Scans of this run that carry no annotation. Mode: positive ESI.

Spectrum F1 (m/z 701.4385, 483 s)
very strong, 50-100%: 226.9548
medium, 5-20%: 90.9761,118.1260,158.9635,228.9468,295.9299,362.9293,430.9146,498.9015,507.1217

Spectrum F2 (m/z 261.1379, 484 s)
very strong, 50-100%: 175.0659,261.1364
strong, 20-50%: 189.0806
medium, 5-20%: 146.0693,147.0756,159.0603,186.0601

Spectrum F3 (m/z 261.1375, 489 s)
very strong, 50-100%: 175.0627
strong, 20-50%: 147.0703,261.1353
medium, 5-20%: 174.0533,176.0718,188.0793,189.0896,200.1146

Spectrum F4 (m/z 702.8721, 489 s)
very strong, 50-100%: 226.9528
strong, 20-50%: 362.9426
medium, 5-20%: 158.9705,270.1883,294.9336,430.9116,439.2119,497.2809,645.3716,646.3695

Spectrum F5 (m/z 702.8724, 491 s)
very strong, 50-100%: 226.9552
strong, 20-50%: 158.9657,362.9302
medium, 5-20%: 90.9781,159.9619,227.9547,294.9552,391.0108,430.9607,645.3734

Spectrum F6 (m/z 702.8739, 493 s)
very strong, 50-100%: 226.9525
strong, 20-50%: 158.9669
medium, 5-20%: 125.0840,230.9186,294.9395,295.9848,430.9146,498.9870,519.4254,521.9416

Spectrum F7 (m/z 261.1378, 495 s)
very strong, 50-100%: 175.0620
medium, 5-20%: 118.0635,133.0485,146.0567,147.0753,158.0647,159.0680,188.0759,200.1049,201.1161

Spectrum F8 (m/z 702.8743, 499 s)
very strong, 50-100%: 226.9534
strong, 20-50%: 158.9643
medium, 5-20%: 90.9779,362.9258,384.1585,430.9120,464.4093,632.4900
weak, 0-5%: 296.0395,579.3746

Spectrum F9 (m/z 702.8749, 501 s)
very strong, 50-100%: 226.9511
medium, 5-20%: 158.9643,227.9640,294.9372,362.9347
weak, 0-5%: 90.9787,295.3358,298.9067,430.9245,460.8002

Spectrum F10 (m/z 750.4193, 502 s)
very strong, 50-100%: 709.3815,710.3848,711.3768
strong, 20-50%: 693.3445,712.3712
medium, 5-20%: 335.0359,369.3834,387.2101,694.3530,695.3593

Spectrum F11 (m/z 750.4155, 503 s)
very strong, 50-100%: 709.3748
strong, 20-50%: 710.3766,711.3718
medium, 5-20%: 693.3305,712.3891
weak, 0-5%: 231.2162,521.2950,631.4133,694.3537,710.2267

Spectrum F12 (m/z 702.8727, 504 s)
very strong, 50-100%: 226.9506
strong, 20-50%: 158.9638,362.9254
medium, 5-20%: 228.9827,294.9353
weak, 0-5%: 90.9723,156.9830,227.9514,430.9360,665.5750

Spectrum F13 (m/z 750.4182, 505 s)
very strong, 50-100%: 709.3712
strong, 20-50%: 710.3794,711.3730
medium, 5-20%: 693.3448,712.3734
weak, 0-5%: 447.1391,571.2344,631.4231,643.3172,695.3352

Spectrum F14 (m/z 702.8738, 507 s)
very strong, 50-100%: 226.9501
strong, 20-50%: 158.9631
medium, 5-20%: 90.9786,294.9431,362.9286
weak, 0-5%: 228.9544,230.9262,363.9272,430.9013,472.4621

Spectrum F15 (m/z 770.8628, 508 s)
very strong, 50-100%: 226.9509
medium, 5-20%: 158.9636,227.9523,294.9321,362.9241,430.9091,498.8937
weak, 0-5%: 90.9754,228.9544,566.8933

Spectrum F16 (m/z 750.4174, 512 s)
very strong, 50-100%: 709.3809,710.3846
strong, 20-50%: 711.3913
medium, 5-20%: 242.9275,260.1722,333.0691,401.2112,633.4062,693.3557,712.3730

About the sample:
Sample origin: Pseudomonas aeruginosa
MS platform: microTOF LC
Study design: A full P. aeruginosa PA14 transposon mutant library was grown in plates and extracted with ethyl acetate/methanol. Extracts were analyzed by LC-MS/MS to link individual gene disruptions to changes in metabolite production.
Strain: PA14
Extract: ethyl acetate/methanol
Genotype: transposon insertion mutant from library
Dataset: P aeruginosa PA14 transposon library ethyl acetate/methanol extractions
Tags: proteomics
